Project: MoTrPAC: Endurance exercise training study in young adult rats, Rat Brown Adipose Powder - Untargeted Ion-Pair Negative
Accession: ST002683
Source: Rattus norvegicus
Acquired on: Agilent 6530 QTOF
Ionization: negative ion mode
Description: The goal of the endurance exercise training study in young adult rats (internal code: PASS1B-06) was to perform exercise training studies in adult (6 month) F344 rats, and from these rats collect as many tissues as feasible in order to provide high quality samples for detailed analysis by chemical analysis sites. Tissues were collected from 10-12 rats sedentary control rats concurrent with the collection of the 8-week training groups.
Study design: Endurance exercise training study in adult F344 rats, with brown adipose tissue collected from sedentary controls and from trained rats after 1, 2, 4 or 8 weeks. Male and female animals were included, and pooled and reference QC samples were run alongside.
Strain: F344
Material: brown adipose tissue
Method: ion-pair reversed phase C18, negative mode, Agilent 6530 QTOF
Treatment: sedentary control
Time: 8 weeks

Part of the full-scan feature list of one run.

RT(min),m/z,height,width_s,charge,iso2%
8.52,529.004,2.7e3,14,-,-
8.52,530.960,2.6e3,12,-,-
8.52,749.041,2.4e3,9,1,-
8.53,1055.201,1.2e4,6,-,-
8.53,793.044,8.7e3,8,-,-
8.53,1056.190,5.7e3,8,1,-
8.53,59.960,4.9e3,5,-,-
8.53,888.634,4.8e3,7,-,-
8.53,1059.159,4.7e3,6,2,-
8.53,813.073,4.2e3,10,-,-
8.53,211.002,4.1e3,9,-,-
8.53,96.970,3.6e3,10,-,-
8.53,885.625,3.3e3,6,2,-
8.53,63.456,3.2e3,5,-,-
8.53,59.881,3.0e3,5,-,-
8.53,60.040,2.6e3,4,-,-
8.53,1162.089,2.6e3,9,-,-
8.53,1054.199,2.5e3,7,-,-
8.53,60.117,2.4e3,4,-,-
8.55,459.196,1.0e4,5,-,-
8.55,368.038,8.9e3,9,-,-
8.55,78.960,7.7e3,9,-,-
8.55,1096.103,5.3e3,8,1,58
8.55,443.987,4.9e3,8,1,-
8.55,1073.156,4.8e3,8,2,-
8.55,1081.140,3.8e3,7,2,-
8.55,663.135,3.8e3,6,-,-
8.55,896.617,3.8e3,6,2,-
8.55,666.110,3.8e3,6,-,-
8.55,731.080,3.7e3,11,1,-
8.55,1140.108,3.7e3,7,1,39
8.55,88.041,3.6e3,5,-,-
8.55,899.624,3.4e3,8,2,-
8.55,376.093,3.1e3,7,-,-
8.55,61.697,3.1e3,4,-,-
8.55,956.193,2.9e3,6,-,-
8.55,360.073,2.9e3,9,-,-
8.55,950.177,2.6e3,6,-,-
8.55,382.042,2.5e3,7,-,-
8.55,61.617,2.5e3,4,-,-
8.55,61.063,2.5e3,4,-,-
8.55,1160.139,2.3e3,8,1,-
8.57,300.107,1.2e4,8,1,-
8.57,737.083,5.1e3,9,-,-
8.57,146.083,5.0e3,6,-,-
8.57,1070.150,4.5e3,7,2,-
8.57,316.074,4.2e3,6,-,-
8.57,795.062,3.8e3,10,-,-
8.57,274.024,3.7e3,8,-,-
8.57,670.094,3.2e3,10,1,-
8.57,672.126,3.2e3,7,-,-
8.57,889.134,2.4e3,7,-,-
8.57,609.131,2.4e3,6,-,-
8.57,132.924,2.4e3,23,-,-
8.58,325.108,9.3e3,5,-,-
8.58,1169.122,5.6e3,10,-,-
8.58,1163.104,5.2e3,10,1,-
8.58,815.028,3.7e3,10,-,-
8.58,722.194,3.6e3,5,-,-
8.58,453.016,3.6e3,11,-,-
8.58,1100.117,3.3e3,10,1,-
8.58,382.110,2.8e3,7,-,-
8.58,385.084,2.6e3,7,-,-
8.58,316.034,2.5e3,6,-,-
8.58,379.067,2.3e3,8,-,-
8.60,510.062,6.9e3,11,1,-
8.60,513.036,6.6e3,13,-,-
8.60,450.041,6.1e3,11,1,-
8.60,438.127,5.7e3,5,1,-
8.60,885.057,5.5e3,9,1,-
8.60,507.020,5.2e3,10,-,-
8.60,526.027,4.9e3,11,1,-
8.60,879.039,4.3e3,8,1,-
8.60,337.020,3.2e3,7,-,-
8.60,532.044,2.9e3,12,-,-
8.62,1011.311,3.5e3,11,1,-
8.62,535.019,3.0e3,14,-,-
8.63,656.175,1.2e4,5,1,-
8.63,410.044,1.0e4,5,-,-
8.63,970.035,3.0e3,7,1,-
8.63,546.063,2.4e3,4,-,-
8.65,394.090,1.2e4,5,1,7
8.65,391.116,3.5e3,5,-,-
8.65,594.972,3.0e3,13,1,-
8.65,407.044,2.9e3,5,-,-
8.65,678.158,2.8e3,6,-,-
8.65,331.095,2.7e3,5,-,-
8.68,855.226,6.6e3,7,1,-
8.70,130.945,4.8e3,52,-,-
8.70,600.989,4.0e3,23,1,-
8.71,217.003,8.3e3,27,1,-
8.71,685.965,2.8e3,21,1,-
8.71,382.129,2.4e3,5,-,-
8.73,299.006,4.3e3,26,-,-
8.73,301.981,2.4e3,25,-,-
8.76,869.214,3.4e3,7,1,-
8.80,243.900,2.5e3,19,-,-
8.81,219.978,5.8e3,22,-,-
8.81,143.992,4.5e3,22,-,-
8.81,254.982,3.2e3,5,-,-
8.83,693.167,4.3e3,5,1,-
8.85,381.009,3.3e3,25,-,-
8.86,390.136,2.8e3,5,-,-
8.88,383.984,2.6e3,24,-,-
8.91,225.927,6.1e3,20,-,-
8.91,280.159,4.0e3,22,-,-
8.93,231.944,2.6e3,20,-,-
8.95,161.914,4.7e3,24,-,-
8.95,245.035,2.8e3,13,-,-
8.98,222.953,3.9e3,23,-,-
8.98,124.984,3.9e3,22,-,-
8.98,413.023,3.6e3,5,-,-
9.00,582.191,7.8e3,5,1,15
9.03,980.188,5.9e3,11,-,-
9.03,940.198,5.7e3,5,1,-
9.03,740.085,4.1e3,11,-,-
9.03,962.185,2.6e3,7,-,-
9.03,733.051,2.3e3,14,-,-
9.05,306.076,2.8e3,7,-,-
9.05,928.210,2.5e3,7,2,-
9.06,305.070,6.1e3,7,2,-
9.06,482.101,2.6e3,6,-,-
9.06,607.111,2.5e3,9,-,-
9.10,667.065,7.8e3,8,1,69
9.10,844.359,2.9e3,9,1,-
9.11,1166.274,7.1e3,6,1,40
9.11,1194.786,3.3e3,4,2,-
9.11,671.075,2.8e3,11,-,-
9.11,773.197,2.6e3,6,-,-
9.13,1007.239,7.7e3,5,1,29
9.13,1188.256,4.4e3,5,1,39
9.13,1029.221,4.1e3,5,1,33
9.13,677.090,2.4e3,11,1,-
9.15,576.105,7.9e3,6,1,-
9.15,485.102,6.5e3,6,1,-
9.15,734.067,4.1e3,12,-,-
9.15,641.155,3.1e3,5,-,-
9.15,223.979,2.8e3,6,-,-
9.15,756.051,2.5e3,11,-,-
9.15,217.962,2.4e3,6,-,-
9.15,762.068,2.4e3,11,-,-
9.16,272.994,4.9e3,5,-,-
9.16,397.036,4.8e3,5,-,-
9.16,201.997,3.5e3,7,-,-
9.16,391.020,3.3e3,5,-,-
9.16,221.004,2.5e3,7,-,-
9.16,625.160,2.5e3,6,-,-
9.18,279.010,6.4e3,5,-,-
9.18,342.005,3.9e3,4,-,-
9.18,1038.022,2.6e3,6,-,-
9.20,338.066,4.9e3,6,-,-
9.20,214.988,4.5e3,7,-,-
9.20,765.159,2.5e3,5,-,-
9.21,341.085,1.0e4,7,-,-
9.21,1033.215,7.9e3,7,1,-
9.21,350.037,5.8e3,5,-,-
9.23,304.061,8.8e3,6,1,-
9.25,614.089,1.1e4,5,1,-
9.25,825.125,1.0e4,6,1,-
9.25,629.135,9.8e3,7,1,-
9.25,536.069,9.0e3,6,1,-
9.25,192.018,8.3e3,6,-,-
9.25,712.066,8.0e3,6,-,-
9.25,948.655,7.4e3,4,2,-
9.25,1065.162,7.1e3,4,2,-
9.25,176.936,7.0e3,5,-,-
9.25,1159.688,6.9e3,4,2,-
9.25,959.645,6.8e3,4,2,-
9.25,1170.680,6.5e3,4,1,-
9.25,881.084,6.3e3,6,-,-
9.25,1092.118,6.1e3,6,-,-
9.25,232.010,4.8e3,7,-,-
9.25,564.064,4.5e3,6,-,-
9.25,1054.676,4.5e3,4,-,-
9.25,309.954,4.4e3,7,-,-
9.25,1171.186,4.2e3,4,2,-
9.25,854.127,3.8e3,4,2,-
9.25,1114.104,3.7e3,7,1,26
9.25,1181.671,3.6e3,4,1,-
9.25,970.635,3.4e3,5,2,-
9.25,923.100,2.8e3,4,-,-
9.25,1076.656,2.6e3,6,-,-
9.25,1058.147,2.6e3,5,1,-
9.25,1087.145,2.6e3,5,2,-
9.25,1182.175,2.4e3,5,-,-
9.25,519.040,2.4e3,6,-,-
9.26,163.937,7.0e3,7,-,-
9.26,311.977,6.6e3,7,-,-
9.26,557.092,6.2e3,9,1,-
9.26,523.012,5.5e3,6,1,-
9.26,909.080,5.5e3,7,1,-
9.26,403.054,5.4e3,5,-,-
9.26,670.048,5.1e3,7,-,-
9.26,768.127,5.1e3,8,1,-
9.26,181.947,5.1e3,9,-,-
9.26,1120.116,4.9e3,7,1,-
9.26,903.067,4.2e3,7,1,-
9.26,979.160,3.0e3,9,-,-
9.26,506.041,3.0e3,9,-,-
9.26,120.981,2.9e3,7,-,-
9.26,718.149,2.6e3,6,1,-
9.26,198.919,2.4e3,7,-,-
9.26,1043.694,2.4e3,4,-,-
9.26,522.007,2.3e3,8,-,-
9.26,1001.142,2.3e3,7,1,-
9.28,676.064,1.2e4,7,1,-
9.28,295.006,5.3e3,9,-,-
9.28,761.042,4.3e3,8,-,-
9.28,1142.097,2.6e3,8,-,-
9.30,528.024,5.5e3,8,1,-
9.30,404.150,3.9e3,6,-,-
9.30,613.001,2.8e3,5,-,-
9.31,824.177,1.2e4,6,-,-
9.31,1035.212,1.0e4,5,-,-
9.31,1057.193,9.1e3,5,-,-
9.31,1079.174,5.6e3,4,1,-
9.31,322.045,3.2e3,5,-,-
9.33,635.122,7.1e3,6,-,-
9.33,1048.122,2.8e3,4,-,-
9.33,326.194,2.6e3,6,-,-
9.35,815.105,8.1e3,5,1,25
9.35,837.088,5.4e3,5,1,-
9.35,626.052,4.9e3,6,-,-
9.35,820.047,4.8e3,5,1,-
9.35,1009.100,2.6e3,4,-,-
9.36,672.007,8.7e3,7,1,-
9.36,1170.123,8.2e3,5,1,-
9.36,622.069,7.0e3,5,1,-
9.36,689.048,6.6e3,5,-,-
9.36,1192.104,4.9e3,4,1,-
9.36,1179.194,4.6e3,4,-,-
9.36,665.990,3.5e3,5,1,-
9.36,665.100,3.2e3,5,-,-
9.36,756.985,2.7e3,6,1,-
9.38,1153.084,1.0e4,5,1,15
9.38,1175.066,3.5e3,5,1,-
9.40,133.014,8.3e3,6,-,-
9.40,289.018,5.1e3,4,-,-
9.40,650.031,3.8e3,7,-,-
9.41,706.000,4.6e3,6,-,-
9.41,704.042,4.5e3,7,-,-
9.41,726.030,3.0e3,9,1,-
9.41,1010.077,2.7e3,5,-,-
9.41,839.288,2.5e3,7,1,-
9.43,839.092,9.0e3,9,1,-
9.43,861.074,4.0e3,9,1,-
9.43,644.030,3.8e3,7,-,-
9.43,953.138,3.0e3,8,-,-
9.45,707.016,7.6e3,8,1,-
9.45,798.013,6.7e3,8,1,-
9.45,710.059,4.4e3,8,-,-
9.45,791.994,4.0e3,7,1,-
9.45,1164.100,2.9e3,5,1,-
9.45,975.119,2.3e3,10,1,-
9.46,1015.096,7.7e3,4,1,17
9.46,993.115,7.0e3,5,1,22
9.46,1142.118,4.2e3,5,1,18
9.46,614.132,3.0e3,5,1,-
9.46,1037.079,3.0e3,5,-,-
9.46,924.265,2.3e3,8,1,-
9.48,408.015,6.4e3,5,-,-
9.48,524.112,6.1e3,5,1,-
9.48,882.989,3.3e3,8,1,21
9.50,217.004,5.6e3,24,-,-
9.50,174.041,4.7e3,6,-,-
9.50,663.086,4.1e3,5,1,-
9.50,259.019,4.1e3,6,-,-
9.51,431.034,2.3e3,15,-,-
9.53,698.123,6.6e3,6,1,-
9.53,141.017,4.2e3,15,-,-
9.53,272.089,3.7e3,6,-,-
9.53,354.044,3.5e3,9,-,-
9.55,610.057,3.8e3,6,-,-
9.56,673.052,8.8e3,6,1,-
9.56,695.035,3.9e3,6,1,-
9.56,130.945,3.8e3,13,-,-
9.56,161.914,3.8e3,11,-,-
9.58,467.092,7.8e3,6,1,18
9.58,299.007,2.5e3,22,-,-
9.58,703.062,2.3e3,4,-,-
9.60,225.926,5.1e3,10,-,-
9.60,143.992,3.7e3,17,-,-
9.60,640.069,2.5e3,5,1,-
9.60,401.900,2.4e3,11,-,-
9.60,486.876,2.3e3,9,-,-
9.61,219.978,2.7e3,22,-,-
9.63,404.150,8.7e3,6,1,7
9.63,749.190,3.4e3,6,1,-
9.65,659.007,5.1e3,7,1,-
9.65,834.979,4.8e3,6,1,-
9.65,791.081,2.7e3,9,1,-
9.65,919.957,2.6e3,7,-,-
9.65,743.984,2.3e3,6,-,-
9.65,905.129,2.3e3,7,1,-
9.66,750.002,9.3e3,6,1,-
9.66,1183.082,5.0e3,6,1,-
9.66,382.101,3.7e3,5,-,-
9.66,662.050,3.3e3,6,1,-
9.66,576.074,2.6e3,6,1,-
9.66,834.086,2.5e3,6,1,-
9.66,1155.084,2.5e3,6,1,-
9.66,1177.067,2.3e3,5,1,-
9.68,682.128,8.4e3,13,1,9
9.68,810.050,7.8e3,5,1,-
9.68,687.051,4.7e3,7,1,-
9.68,832.035,3.3e3,4,-,-
9.68,228.998,2.8e3,8,-,-
9.70,1001.088,6.5e3,5,1,14
9.70,207.015,4.4e3,7,-,-
9.70,135.030,4.2e3,6,-,-
9.70,1023.072,4.0e3,5,1,-
9.70,157.012,2.5e3,5,-,-
9.71,160.044,8.1e3,5,-,-
9.71,962.067,4.4e3,5,1,-
9.71,115.004,3.7e3,5,-,-
9.73,245.022,5.3e3,4,-,-
9.73,678.097,4.4e3,6,-,-
9.73,242.047,4.3e3,5,-,-
9.73,526.996,3.2e3,6,1,-
9.75,487.973,5.0e3,6,1,-
9.75,509.955,2.9e3,5,-,-
9.75,424.977,2.7e3,5,-,-
9.75,504.078,2.4e3,7,-,-
9.75,193.172,2.3e3,28,-,-
9.76,184.987,2.8e3,6,-,-
9.76,295.027,2.4e3,5,-,-
9.78,59.015,9.4e3,7,-,-
9.78,849.029,5.8e3,4,1,-
9.78,369.277,5.3e3,8,1,-
9.78,137.039,5.2e3,5,-,-
9.78,928.061,3.8e3,3,1,-
9.78,119.036,3.1e3,8,-,-
9.78,363.160,3.0e3,4,-,-
9.78,1146.069,2.3e3,5,1,-
9.80,357.090,6.7e3,6,1,-
9.80,195.993,4.3e3,4,-,-
9.83,670.047,4.5e3,4,1,-
9.83,216.910,4.1e3,4,-,-
9.83,692.032,3.4e3,5,-,-
9.85,194.928,1.0e4,6,-,-
9.85,904.017,7.9e3,5,1,-
9.85,1001.984,5.1e3,4,-,-
9.86,765.062,4.8e3,6,-,-
9.86,760.070,4.6e3,4,1,-
9.86,424.125,3.8e3,5,-,-
9.86,800.035,2.9e3,4,1,-
9.88,696.144,9.0e3,15,1,8
9.88,806.048,7.6e3,5,1,18
9.88,540.054,6.4e3,7,1,-
9.88,1011.178,2.7e3,6,1,-
9.88,891.025,2.6e3,4,-,-
9.90,662.102,9.1e3,6,1,-
9.90,771.077,9.1e3,7,1,-
9.90,725.098,4.5e3,8,1,-
9.90,749.094,3.6e3,6,-,-
9.90,1124.064,3.5e3,5,1,-
9.90,768.101,3.1e3,7,1,-
9.91,1026.095,1.2e4,5,1,-
9.91,360.971,3.7e3,8,-,-
9.91,1048.078,3.4e3,4,1,-
9.91,545.973,3.0e3,6,-,-
9.93,788.000,8.6e3,5,1,15
9.93,1135.110,8.3e3,6,1,17
9.93,523.990,5.8e3,6,1,-
9.93,1089.130,3.4e3,6,-,-
9.93,1157.092,3.3e3,5,1,-
9.93,441.041,2.7e3,7,-,-
9.95,532.982,1.2e4,7,1,-
9.95,999.109,1.2e4,5,1,11
9.95,657.057,8.0e3,6,1,-
9.95,897.016,7.7e3,5,1,-
9.95,1021.092,5.7e3,5,1,-
9.95,594.062,4.9e3,6,-,-
9.95,530.007,3.9e3,7,1,-
9.95,969.098,3.0e3,5,-,-
9.95,1193.051,2.8e3,5,-,-
9.95,809.983,2.6e3,6,-,-
9.96,617.959,4.5e3,7,-,-
9.96,526.966,2.8e3,7,-,-
9.96,918.997,2.4e3,6,-,-
9.98,353.005,6.5e3,6,-,-
9.98,780.034,4.8e3,4,1,-
9.98,376.119,4.2e3,7,1,-
9.98,553.902,2.6e3,6,-,-
9.98,551.901,2.4e3,5,-,-
10.00,609.130,5.1e3,12,-,-
10.01,213.002,2.6e3,7,-,-
10.03,191.020,8.9e3,7,-,-
10.03,297.980,3.0e3,7,-,-
10.05,805.145,6.7e3,7,1,27
10.05,275.998,3.9e3,7,-,-
10.05,298.070,2.8e3,5,-,-
10.06,389.079,4.5e3,6,-,-
10.06,1089.187,3.0e3,5,1,-
10.08,706.121,4.3e3,6,1,-
10.08,604.105,3.1e3,6,-,-
10.10,720.143,2.7e3,7,1,-
10.10,246.017,2.3e3,8,-,-
10.11,493.107,1.2e4,6,1,11
10.11,938.194,7.9e3,7,1,-
